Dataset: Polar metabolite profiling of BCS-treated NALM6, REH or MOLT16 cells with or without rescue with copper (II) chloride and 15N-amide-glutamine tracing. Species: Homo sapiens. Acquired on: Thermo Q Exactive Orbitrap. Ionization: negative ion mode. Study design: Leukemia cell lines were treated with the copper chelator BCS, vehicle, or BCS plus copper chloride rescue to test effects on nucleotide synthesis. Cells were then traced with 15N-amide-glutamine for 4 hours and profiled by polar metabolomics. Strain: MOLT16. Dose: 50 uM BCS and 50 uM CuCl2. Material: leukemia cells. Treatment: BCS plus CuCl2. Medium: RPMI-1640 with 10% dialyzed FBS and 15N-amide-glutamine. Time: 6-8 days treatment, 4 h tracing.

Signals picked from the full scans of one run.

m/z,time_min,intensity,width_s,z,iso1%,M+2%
378.987,1.83,6.8e5,16,-,-,-
422.974,1.83,6.7e5,12,-,-,-
227.203,1.83,6.2e5,15,1,14,-
828.577,1.83,5.9e5,28,-,-,-
447.135,1.83,5.4e5,13,1,23,-
818.557,1.83,4.9e5,34,1,54,-
794.553,1.83,4.5e5,34,1,36,-
151.982,1.83,3.9e5,17,-,-,-
168.968,1.83,3.8e5,16,-,-,-
854.593,1.83,3.6e5,16,1,50,-
241.218,1.83,3.6e5,16,-,-,-
269.249,1.83,3.6e5,14,-,-,-
485.993,1.83,3.6e5,15,1,17,-
378.975,1.83,3.2e5,16,-,-,-
843.560,1.83,3.1e5,32,-,-,-
844.571,1.83,2.9e5,26,1,59,-
350.013,1.83,2.7e5,12,-,-,-
266.033,1.83,2.4e5,8,-,-,-
351.005,1.83,2.1e5,12,-,-,-
336.013,1.83,1.6e5,16,-,-,-
716.525,1.83,1.5e5,20,-,-,-
225.011,1.83,1.5e5,12,-,-,-
856.608,1.86,2.5e5,45,-,-,-
806.557,1.86,1.8e5,10,-,-,-
423.223,1.88,2.9e5,13,-,-,-
265.029,1.88,1.2e6,16,-,-,-
308.982,1.88,1.0e6,17,1,15,-
224.003,1.88,6.1e5,15,-,-,-
352.972,1.88,5.8e5,19,-,-,-
391.024,1.88,5.3e5,16,1,28,65
420.034,1.88,4.8e5,16,-,-,-
348.038,1.88,3.8e5,12,-,-,-
122.993,1.88,3.6e5,23,-,-,-
305.019,1.88,2.7e5,16,-,-,-
108.005,1.88,2.6e5,15,-,-,-
279.161,1.88,2.6e5,6,-,-,-
426.987,1.88,2.2e5,6,-,-,-
410.996,1.88,2.2e5,5,-,-,-
229.987,1.88,1.6e5,6,-,-,-
182.029,1.88,1.5e5,12,-,-,-
852.578,1.88,1.5e5,10,-,-,-
309.171,1.91,2.3e6,12,1,16,-
374.246,1.91,1.9e6,10,1,24,-
364.986,1.91,1.9e6,19,1,17,11
307.990,1.91,1.7e6,16,1,9,9
792.541,1.91,1.6e6,42,1,37,-
155.994,1.91,1.4e6,17,-,-,-
276.988,1.91,1.3e6,16,-,-,-
408.981,1.91,1.1e6,13,1,19,23
132.058,1.91,8.7e5,12,-,-,-
107.037,1.91,8.3e5,6,-,-,-
274.003,1.91,8.2e5,11,1,15,-
260.993,1.91,7.4e5,19,-,-,-
148.053,1.91,6.9e5,12,-,-,-
122.038,1.91,6.6e5,9,-,-,-
121.054,1.91,6.4e5,6,-,-,-
145.054,1.91,5.8e5,4,-,-,-
259.985,1.91,5.8e5,16,-,-,-
846.588,1.91,5.7e5,50,-,-,-
798.250,1.91,5.6e5,9,1,32,-
171.069,1.91,5.4e5,6,-,-,-
212.003,1.91,5.0e5,16,-,-,-
763.562,1.91,5.0e5,40,1,60,-
822.580,1.91,4.9e5,12,-,-,-
778.560,1.91,4.8e5,34,1,49,-
94.115,1.91,4.4e5,10,-,-,-
172.959,1.91,4.4e5,4,-,-,-
870.588,1.91,4.3e5,50,-,-,-
138.069,1.91,4.0e5,4,-,-,-
131.038,1.91,3.9e5,10,-,-,-
422.767,1.91,3.8e5,10,-,-,-
210.042,1.91,3.7e5,16,-,-,-
175.064,1.91,3.7e5,9,-,-,-
157.053,1.91,3.6e5,6,-,-,-
185.970,1.91,3.4e5,19,-,-,-
162.069,1.91,3.4e5,4,-,-,-
829.581,1.91,3.2e5,47,1,62,-
147.069,1.91,3.2e5,10,-,-,-
159.069,1.91,3.2e5,4,-,-,-
105.752,1.91,3.0e5,15,-,-,-
318.998,1.91,2.9e5,4,-,-,-
257.990,1.91,2.7e5,19,-,-,-
94.754,1.91,2.6e5,16,-,-,-
363.979,1.91,2.6e5,10,-,-,-
108.021,1.91,2.6e5,9,-,-,-
239.130,1.91,2.5e5,7,1,8,-
149.048,1.91,2.4e5,9,-,-,-
277.181,1.91,2.4e5,14,-,-,-
334.002,1.91,2.4e5,10,-,-,-
107.026,1.91,2.3e5,10,-,-,-
123.022,1.91,2.3e5,12,-,-,-
177.079,1.91,2.2e5,4,-,-,-
116.027,1.91,2.2e5,12,-,-,-
202.075,1.91,2.2e5,4,-,-,-
189.079,1.91,2.1e5,10,-,-,-
120.022,1.91,2.0e5,7,-,-,-
271.228,1.91,2.0e5,13,-,-,-
482.255,1.91,2.0e5,23,-,-,-
138.987,1.91,2.0e5,12,-,-,-
209.156,1.91,2.0e5,16,-,-,-
139.053,1.91,2.0e5,13,-,-,-
152.048,1.91,2.0e5,9,-,-,-
297.244,1.91,2.0e5,13,-,-,-
150.032,1.91,1.9e5,6,-,-,-
160.053,1.91,1.9e5,7,-,-,-
178.063,1.91,1.9e5,9,-,-,-
506.979,1.91,1.8e5,28,-,-,-
832.986,1.91,1.8e5,6,-,-,-
269.140,1.91,1.8e5,12,-,-,-
249.150,1.91,1.7e5,4,-,-,-
164.048,1.91,1.7e5,9,-,-,-
438.992,1.91,1.7e5,7,-,-,-
94.114,1.91,1.7e5,13,-,-,-
187.064,1.91,1.7e5,9,-,-,-
354.102,1.91,1.7e5,6,-,-,-
804.578,1.91,1.7e5,10,-,-,-
150.016,1.91,1.6e5,7,-,-,-
316.011,1.91,1.6e5,13,-,-,-
295.155,1.91,1.6e5,7,-,-,-
394.006,1.91,1.5e5,17,-,-,-
258.985,1.91,1.5e5,6,-,-,-
248.081,1.93,3.2e5,6,2,31,-
290.991,1.93,2.8e5,13,-,-,-
80.965,1.93,1.4e6,12,-,-,-
199.172,1.93,5.0e5,37,-,-,-
205.161,1.93,1.7e5,40,-,-,-
213.187,1.93,1.6e5,28,-,-,-
223.135,1.93,1.5e5,3,-,-,-
171.140,1.96,5.6e5,25,-,-,-
112.990,1.96,2.0e5,26,-,-,-
257.982,1.97,8.6e5,3,-,-,-
258.008,1.98,4.8e5,25,-,-,-
350.985,1.98,2.7e5,10,-,-,-
639.900,1.98,2.6e5,6,-,-,-
584.358,1.98,1.9e5,20,1,42,-
352.982,1.98,1.8e5,18,-,-,-
251.484,1.98,1.8e5,9,-,-,-
185.156,1.98,1.6e5,32,-,-,-
456.975,2.00,4.9e5,13,1,26,44
349.978,2.00,3.4e5,14,-,-,-
503.974,2.00,1.9e5,9,1,46,-
379.197,2.00,1.6e5,13,-,-,-
332.976,2.02,1.6e5,16,-,-,-
226.182,2.03,2.3e5,32,-,-,-
556.327,2.03,1.8e5,19,1,41,-
333.092,2.05,5.4e5,24,-,-,-
157.125,2.05,1.8e6,26,1,12,-
836.545,2.05,1.7e5,19,-,-,-
192.050,2.10,6.3e5,19,-,-,-
165.042,2.10,4.9e5,22,-,-,-
316.040,2.10,3.2e5,18,-,-,-
289.102,2.10,1.8e5,15,1,23,-
242.053,2.13,4.8e5,15,-,-,-
212.013,2.13,3.0e5,16,-,-,-
279.045,2.13,1.9e5,15,-,-,-
221.083,2.13,1.6e5,11,-,-,-
272.051,2.15,3.5e5,18,-,-,-
591.944,2.15,1.7e5,13,-,-,-
272.063,2.18,4.1e5,12,1,16,-
151.011,2.18,3.4e5,16,-,-,-
254.053,2.19,1.6e5,15,-,-,-
391.286,2.20,1.8e6,15,1,29,5
302.061,2.20,1.1e6,15,1,16,6
457.054,2.20,5.3e5,12,1,23,7
378.023,2.20,3.1e5,15,-,-,-
393.981,2.22,2.0e5,14,-,-,-
143.109,2.22,1.2e6,25,1,10,-
197.997,2.22,2.3e5,16,-,-,-
770.056,2.22,2.0e5,12,-,-,-
346.051,2.24,2.2e6,15,1,16,-
268.073,2.24,4.3e5,12,-,-,-
257.982,2.24,4.3e5,4,-,-,-
295.899,2.25,2.8e5,10,-,-,-
228.161,2.27,3.4e5,11,-,-,-
312.056,2.27,2.1e5,11,-,-,-
776.561,2.27,1.7e5,31,-,-,-
131.038,2.27,1.6e5,12,-,-,-
129.094,2.32,4.2e5,22,-,-,-
425.004,2.32,2.6e5,5,-,-,-
153.024,2.35,2.7e5,13,-,-,-
446.972,2.37,2.3e6,7,-,-,-
171.104,2.37,3.4e5,25,-,-,-
276.012,2.37,2.7e5,11,-,-,-
122.997,2.37,1.6e5,9,-,-,-
503.983,2.42,7.3e5,5,1,25,-
199.977,2.42,2.4e6,9,1,8,35
161.037,2.42,2.4e6,9,1,9,-
115.078,2.42,1.6e6,7,-,-,-
236.003,2.42,1.4e6,6,1,10,5
126.997,2.42,1.4e6,7,-,-,-
125.989,2.42,1.4e6,9,-,-,-
141.984,2.42,1.2e6,9,-,-,-
192.014,2.42,1.0e6,9,-,-,-
277.029,2.42,9.0e5,6,1,16,8
279.993,2.42,4.8e5,6,-,-,-
127.987,2.42,4.3e5,6,-,-,-
703.997,2.42,4.1e5,7,-,-,-
143.981,2.42,4.0e5,7,-,-,-
128.995,2.42,3.9e5,6,-,-,-
197.014,2.42,3.6e5,10,-,-,-
206.005,2.42,2.3e5,9,-,-,-
183.104,2.42,1.8e5,6,-,-,-
214.146,2.42,1.8e5,6,-,-,-
661.057,2.44,1.5e6,10,1,32,11
518.052,2.44,5.4e5,3,1,19,-
334.051,2.44,4.3e5,7,1,17,-
462.046,2.44,2.7e5,16,-,-,-
475.112,2.45,1.8e6,4,1,21,-
151.053,2.45,1.1e6,13,-,-,-
136.054,2.45,9.7e5,7,-,-,-
515.982,2.45,2.3e5,15,1,27,-
157.088,2.45,2.2e5,35,-,-,-
213.080,2.45,2.1e5,91,-,-,-
93.046,2.45,1.9e5,6,-,-,-
140.037,2.45,1.9e5,63,-,-,-
112.990,2.45,1.7e5,9,-,-,-
133.042,2.47,1.7e6,10,-,-,-
107.063,2.47,7.3e5,6,-,-,-
257.982,2.47,5.7e5,3,-,-,-
119.027,2.47,5.1e5,34,-,-,-
134.050,2.47,4.0e5,12,-,-,-
105.047,2.47,3.9e5,35,-,-,-
167.048,2.47,3.7e5,13,-,-,-
117.048,2.47,3.2e5,12,-,-,-
497.094,2.47,3.1e5,9,1,24,7
112.042,2.47,3.0e5,24,-,-,-
178.064,2.47,2.7e5,9,-,-,-
94.030,2.47,2.7e5,16,-,-,-
228.090,2.47,2.4e5,3,-,-,-
173.120,2.47,1.9e5,9,-,-,-
241.085,2.47,1.9e5,3,-,-,-
255.101,2.47,1.6e5,3,-,-,-
179.058,2.49,2.6e5,12,-,-,-
132.058,2.52,1.6e6,9,-,-,-
120.058,2.52,9.2e5,41,-,-,-
130.043,2.52,7.4e5,13,-,-,-
186.080,2.52,3.1e5,13,-,-,-
146.038,2.52,3.0e5,16,-,-,-
173.048,2.52,2.8e5,7,-,-,-
216.090,2.52,2.6e5,13,-,-,-
214.075,2.52,2.6e5,6,-,-,-
172.064,2.52,2.6e5,12,-,-,-
185.084,2.52,2.5e5,12,-,-,-
228.090,2.52,2.5e5,3,-,-,-
154.949,2.52,2.5e5,7,-,-,-
138.069,2.52,2.3e5,12,-,-,-
205.074,2.52,2.3e5,10,-,-,-
201.079,2.52,2.1e5,12,-,-,-
232.085,2.52,2.1e5,3,-,-,-
225.090,2.52,2.1e5,3,-,-,-
156.058,2.52,2.1e5,7,-,-,-
183.069,2.52,2.0e5,9,-,-,-
188.059,2.52,1.8e5,6,-,-,-
210.080,2.52,1.7e5,9,-,-,-
119.063,2.52,1.6e5,12,-,-,-
201.983,2.52,1.6e5,51,-,-,-
134.074,2.52,1.6e5,6,-,-,-
142.043,2.52,1.5e5,6,-,-,-
230.106,2.52,1.5e5,4,-,-,-
203.059,2.52,1.5e5,9,-,-,-
381.982,2.54,1.8e6,12,1,17,8
461.042,2.54,1.7e6,16,-,-,-
182.988,2.54,6.3e5,15,-,-,-
147.058,2.54,4.4e5,32,-,-,-
290.991,2.54,1.8e5,9,-,-,-
205.161,2.54,1.7e5,9,-,-,-
856.609,2.54,1.6e5,24,-,-,-
179.001,2.54,1.5e5,6,-,-,-
260.029,2.67,1.6e6,19,-,-,-
519.070,2.67,9.0e5,22,-,-,-
536.097,2.67,2.7e5,18,1,31,8
192.068,2.67,1.6e5,9,-,-,-
365.065,2.67,1.5e5,21,-,-,-
261.938,2.69,6.7e5,16,1,9,-
90.010,2.69,2.9e5,9,-,-,-
120.022,2.69,2.3e5,25,-,-,-
101.061,2.69,2.1e5,40,-,-,-
520.073,2.71,2.6e5,25,-,-,-
364.062,2.71,8.7e5,25,-,-,-
260.035,2.71,8.0e5,24,-,-,-
126.013,2.71,6.9e5,16,-,-,-
128.010,2.71,2.9e5,12,-,-,-
148.053,2.74,1.6e6,9,-,-,-
121.054,2.74,1.4e6,9,-,-,-
107.038,2.74,1.3e6,9,-,-,-
145.054,2.74,1.2e6,9,-,-,-
134.038,2.74,1.2e6,9,-,-,-
136.053,2.74,1.1e6,9,-,-,-
122.038,2.74,1.1e6,9,-,-,-
209.004,2.74,1.1e6,21,-,-,-
163.064,2.74,1.1e6,9,-,-,-
172.959,2.74,1.1e6,7,-,-,-
171.069,2.74,9.3e5,9,-,-,-
133.054,2.74,8.8e5,9,-,-,-
175.064,2.74,8.4e5,9,-,-,-
124.053,2.74,8.2e5,13,-,-,-
82.041,2.74,7.9e5,9,-,-,-
118.043,2.74,7.6e5,9,-,-,-
150.069,2.74,7.4e5,9,-,-,-
159.069,2.74,7.3e5,9,-,-,-
125.037,2.74,6.9e5,9,-,-,-
162.069,2.74,6.8e5,13,-,-,-
95.025,2.74,6.4e5,25,-,-,-
179.058,2.74,5.7e5,9,-,-,-
187.064,2.74,5.6e5,9,-,-,-
164.048,2.74,5.4e5,9,-,-,-
189.080,2.74,5.4e5,9,-,-,-
166.064,2.74,5.1e5,9,-,-,-
111.022,2.74,4.8e5,38,-,-,-
139.053,2.74,4.7e5,24,-,-,-
177.080,2.74,4.7e5,9,-,-,-
110.038,2.74,4.5e5,9,-,-,-
202.075,2.74,4.3e5,9,-,-,-
152.048,2.74,4.3e5,15,-,-,-
144.058,2.74,4.0e5,9,-,-,-
113.037,2.74,3.6e5,29,-,-,-
191.059,2.74,3.5e5,13,-,-,-
107.026,2.74,3.5e5,29,-,-,-
214.075,2.74,3.4e5,6,-,-,-
150.032,2.74,3.2e5,10,-,-,-
127.053,2.74,3.1e5,7,-,-,-
232.926,2.74,2.6e5,4,-,-,-
228.090,2.74,2.5e5,4,-,-,-
241.085,2.74,2.5e5,4,-,-,-
138.032,2.74,2.5e5,19,-,-,-
243.101,2.74,2.3e5,4,-,-,-
135.022,2.74,2.2e5,24,-,-,-
232.085,2.74,2.2e5,4,-,-,-
244.085,2.74,2.1e5,4,-,-,-
230.105,2.74,2.0e5,3,-,-,-
210.042,2.74,1.9e5,34,-,-,-
255.101,2.74,1.7e5,4,-,-,-
230.069,2.74,1.6e5,4,-,-,-
226.074,2.74,1.6e5,4,-,-,-
246.100,2.74,1.5e5,4,-,-,-
229.085,2.74,1.5e5,4,-,-,-
383.057,2.74,1.5e5,4,-,-,-
178.985,2.76,2.0e5,7,-,-,-
303.498,2.79,7.7e5,17,-,-,-
260.530,2.79,5.0e5,25,2,17,-
310.003,2.79,3.1e5,18,1,14,-
793.545,2.79,1.9e5,28,-,-,-
763.562,2.79,1.8e5,16,-,-,-
848.603,2.79,1.8e5,18,-,-,-
112.990,2.79,1.7e5,40,-,-,-
723.518,2.79,1.6e5,13,-,-,-
147.022,2.81,1.7e6,76,1,8,-
122.009,2.81,1.2e6,37,-,-,-
223.986,2.81,7.5e5,37,-,-,-
247.073,2.81,4.2e5,20,-,-,-
304.497,2.81,4.0e5,18,2,27,-
130.933,2.81,4.0e5,24,-,-,-
170.011,2.81,4.0e5,15,-,-,-
224.979,2.81,3.8e5,33,-,-,-
123.022,2.81,3.1e5,29,-,-,-
132.931,2.81,2.5e5,15,-,-,-
847.001,2.81,2.4e5,12,-,-,-
219.078,2.81,2.4e5,22,-,-,-
135.054,2.81,2.3e5,9,-,-,-
96.978,2.81,1.8e5,82,-,-,-
842.557,2.81,1.7e5,21,-,-,-
299.997,2.81,1.5e5,20,2,19,-
161.991,2.84,1.1e6,76,1,8,-
407.002,2.84,4.0e5,27,-,-,-
131.038,2.84,3.9e5,15,-,-,-
147.069,2.84,2.9e5,16,-,-,-
160.053,2.84,2.7e5,18,-,-,-
144.032,2.84,2.6e5,30,-,-,-
161.048,2.84,2.6e5,6,-,-,-
304.000,2.84,2.6e5,15,-,-,-
172.064,2.84,2.4e5,10,-,-,-
114.938,2.84,2.4e5,15,-,-,-
178.064,2.84,2.2e5,6,-,-,-
186.080,2.84,2.0e5,10,-,-,-
135.069,2.84,1.9e5,12,-,-,-
173.084,2.84,1.8e5,9,-,-,-
138.069,2.84,1.7e5,16,-,-,-
108.022,2.84,1.7e5,15,-,-,-
413.943,2.84,1.6e5,18,-,-,-
198.080,2.84,1.5e5,15,-,-,-
165.032,2.84,1.5e5,16,-,-,-
220.020,2.86,6.8e5,33,-,-,-
123.904,2.86,3.4e5,33,-,-,-
84.009,2.86,2.1e5,46,-,-,-
166.986,2.86,1.6e5,55,-,-,-
298.998,2.89,2.9e5,18,2,25,-
367.018,2.89,2.7e5,5,3,44,-
190.056,2.89,2.3e5,21,-,-,-
366.686,2.89,2.2e5,4,1,18,-
100.041,2.91,2.8e5,25,-,-,-
563.020,2.91,1.5e5,14,-,-,-
157.053,2.94,3.6e5,18,-,-,-
178.985,2.94,2.2e5,16,-,-,-
179.991,2.94,1.9e5,34,-,-,-
366.971,2.96,1.0e6,22,-,-,-
135.063,2.96,2.0e5,13,-,-,-
199.992,2.96,1.8e5,6,-,-,-
149.995,2.96,1.5e5,12,-,-,-
353.050,2.98,2.4e5,13,1,24,-
121.031,2.99,2.0e6,21,1,8,-
